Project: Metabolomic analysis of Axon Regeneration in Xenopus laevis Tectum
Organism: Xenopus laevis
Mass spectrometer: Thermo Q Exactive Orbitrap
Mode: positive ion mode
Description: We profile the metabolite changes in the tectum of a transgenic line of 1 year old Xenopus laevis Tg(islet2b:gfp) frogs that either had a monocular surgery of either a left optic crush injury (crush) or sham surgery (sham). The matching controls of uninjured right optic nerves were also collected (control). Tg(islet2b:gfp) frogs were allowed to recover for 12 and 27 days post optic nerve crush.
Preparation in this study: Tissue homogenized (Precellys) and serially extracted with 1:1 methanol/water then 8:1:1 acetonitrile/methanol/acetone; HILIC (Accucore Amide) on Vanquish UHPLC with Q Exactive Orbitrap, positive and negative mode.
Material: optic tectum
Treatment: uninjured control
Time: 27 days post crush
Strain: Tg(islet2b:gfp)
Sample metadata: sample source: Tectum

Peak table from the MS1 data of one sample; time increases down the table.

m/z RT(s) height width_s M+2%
301.329 37 9.2e5 7 -
342.336 37 8.7e5 7 -
155.144 37 8.5e5 7 -
132.003 37 6.3e5 5 -
212.149 37 6.2e5 7 -
675.325 37 5.6e5 8 -
158.154 37 5.4e5 9 -
685.390 37 5.1e5 8 -
320.294 37 4.6e5 7 -
160.133 37 4.1e5 7 -
719.351 37 4.1e5 12 -
129.138 37 3.9e5 8 -
186.185 37 3.9e5 4 -
121.974 37 3.8e5 3 -
234.204 37 3.8e5 8 -
251.185 37 3.7e5 8 -
228.232 37 3.5e5 8 -
280.299 37 3.5e5 7 -
465.260 37 3.5e5 9 -
127.123 37 3.3e5 4 -
312.362 37 3.2e5 10 -
239.148 37 3.1e5 9 -
400.305 37 2.9e5 10 -
114.128 37 2.8e5 9 -
214.216 37 2.6e5 7 -
155.154 37 2.1e5 10 -
204.178 37 1.9e5 8 -
136.112 37 1.9e5 4 -
102.128 38 2.2e6 5 -
95.061 38 1.5e6 5 -
69.045 38 1.3e6 5 -
75.100 38 1.3e6 5 -
103.095 38 1.2e6 4 -
81.045 38 9.6e5 5 -
123.079 38 8.0e5 7 -
100.112 38 6.1e5 4 -
313.320 38 4.7e5 9 -
89.116 38 4.2e5 5 -
97.076 38 4.1e5 8 -
94.065 38 4.0e5 7 -
101.108 38 4.0e5 6 -
202.180 38 3.8e5 7 -
144.138 38 3.4e5 7 -
200.200 38 3.1e5 9 -
272.294 38 2.9e5 8 -
294.278 38 2.6e5 8 -
316.320 38 2.0e5 8 -
276.268 38 2.0e5 9 -
368.288 38 1.9e5 10 -
141.102 38 1.9e5 8 -
340.257 38 1.8e5 9 -
698.422 40 2.1e6 4 26
111.092 40 2.0e6 6 -
664.461 40 1.9e6 4 -
337.145 40 1.8e6 6 -
318.278 40 1.7e6 8 -
228.268 40 1.7e6 6 -
365.156 40 1.7e6 6 -
349.182 40 1.6e6 6 -
196.206 40 1.6e6 6 -
444.331 40 1.6e6 4 -
326.377 40 1.5e6 6 -
476.305 40 1.5e6 6 -
493.312 40 1.5e6 7 -
277.113 40 1.4e6 7 -
215.125 40 1.4e6 6 -
240.180 40 1.3e6 4 -
597.338 40 1.3e6 9 -
631.299 40 1.3e6 6 25
587.273 40 1.3e6 8 57
472.362 40 1.3e6 5 -
372.258 40 1.2e6 5 -
520.331 40 1.2e6 5 -
553.312 40 1.2e6 6 -
283.318 40 1.2e6 9 -
409.182 40 1.2e6 8 -
313.198 40 1.2e6 8 -
321.130 40 1.1e6 7 -
153.138 40 1.1e6 7 -
87.092 40 1.1e6 5 -
312.289 40 1.1e6 7 -
208.117 40 1.1e6 8 -
641.364 40 1.1e6 8 -
393.208 40 1.1e6 6 -
130.159 40 1.1e6 7 -
478.292 40 1.1e6 6 44
119.118 40 1.0e6 10 -
506.323 40 1.0e6 6 -
308.242 40 1.0e6 7 -
348.325 40 9.9e5 8 -
449.286 40 9.4e5 8 -
368.424 40 9.4e5 7 -
708.487 40 9.4e5 4 -
141.138 40 9.2e5 6 -
527.273 40 9.1e5 6 49
331.208 40 9.1e5 7 -
483.247 40 8.9e5 9 34
537.338 40 8.8e5 7 -
242.284 40 8.8e5 7 -
543.247 40 8.8e5 7 40
453.208 40 8.7e5 8 -
270.278 40 8.7e5 7 -
314.304 40 8.6e5 8 -
742.449 40 8.5e5 8 22
173.078 40 8.3e5 6 -
615.325 40 8.1e5 7 -
285.289 40 8.0e5 6 -
509.286 40 7.9e5 7 -
516.388 40 7.8e5 6 -
195.122 40 7.7e5 9 -
497.234 40 7.5e5 5 -
366.291 40 7.4e5 8 -
277.104 40 7.4e5 10 -
146.980 40 7.4e5 8 -
338.260 40 7.2e5 7 -
581.364 40 7.0e5 6 -
233.078 40 7.0e5 7 -
182.190 40 6.9e5 7 -
336.273 40 6.8e5 6 -
255.156 40 6.7e5 6 -
437.235 40 6.6e5 9 -
374.341 40 6.6e5 8 -
285.327 40 6.5e5 6 -
564.357 40 6.2e5 6 -
172.169 40 6.2e5 10 -
302.283 40 6.1e5 12 -
296.242 40 6.1e5 8 -
571.299 40 6.1e5 7 -
786.474 40 6.0e5 5 -
330.314 40 5.7e5 9 -
752.513 40 5.7e5 5 -
115.123 40 5.6e5 6 -
254.283 40 5.5e5 7 -
222.169 40 5.5e5 7 -
71.082 40 5.3e5 6 -
405.260 40 5.2e5 9 -
371.091 40 5.1e5 9 -
428.336 40 5.0e5 9 -
416.284 40 5.0e5 5 -
550.349 40 4.9e5 10 -
462.296 40 4.8e5 6 -
270.315 40 4.8e5 8 -
560.414 40 4.8e5 9 -
594.375 40 4.6e5 7 -
258.278 40 4.5e5 9 -
499.221 40 4.5e5 8 -
625.390 40 4.4e5 8 -
425.286 40 4.4e5 8 -
280.190 40 4.3e5 7 -
481.261 40 4.3e5 8 -
117.102 40 4.1e5 8 -
729.416 40 4.1e5 9 -
122.096 40 4.0e5 7 -
541.260 40 4.0e5 8 -
434.266 40 4.0e5 8 -
763.377 40 3.9e5 8 -
387.086 40 3.9e5 12 -
340.320 40 3.9e5 8 -
150.127 40 3.8e5 8 -
460.310 40 3.8e5 5 -
299.305 40 3.7e5 9 -
720.354 40 3.7e5 5 -
268.211 40 3.6e5 8 -
156.042 40 3.6e5 10 -
676.328 40 3.6e5 7 -
188.164 40 3.4e5 8 -
495.089 40 3.4e5 8 -
482.404 40 3.4e5 7 -
659.351 40 3.4e5 9 -
703.377 40 3.3e5 8 -
127.131 40 3.2e5 8 -
87.714 40 3.2e5 3 -
721.348 40 3.1e5 5 -
439.221 40 3.1e5 7 -
713.442 40 3.1e5 6 -
148.096 40 3.1e5 8 -
87.715 40 3.1e5 3 -
405.052 40 3.0e5 8 -
368.351 40 3.0e5 7 -
573.296 40 3.0e5 9 -
242.247 40 3.0e5 8 -
356.315 40 3.0e5 8 -
271.274 40 2.9e5 8 -
669.416 40 2.8e5 8 -
81.988 40 2.7e5 8 -
140.068 40 2.7e5 8 -
87.713 40 2.7e5 6 -
289.140 40 2.7e5 8 -
87.718 40 2.6e5 4 -
340.357 40 2.5e5 8 -
91.862 40 2.5e5 8 -
297.297 40 2.5e5 7 -
617.322 40 2.4e5 8 -
608.383 40 2.3e5 10 -
389.177 40 2.3e5 8 -
479.094 40 2.3e5 8 -
87.712 40 2.3e5 3 -
342.101 40 2.3e5 8 -
342.211 40 2.2e5 8 -
326.253 40 2.1e5 10 -
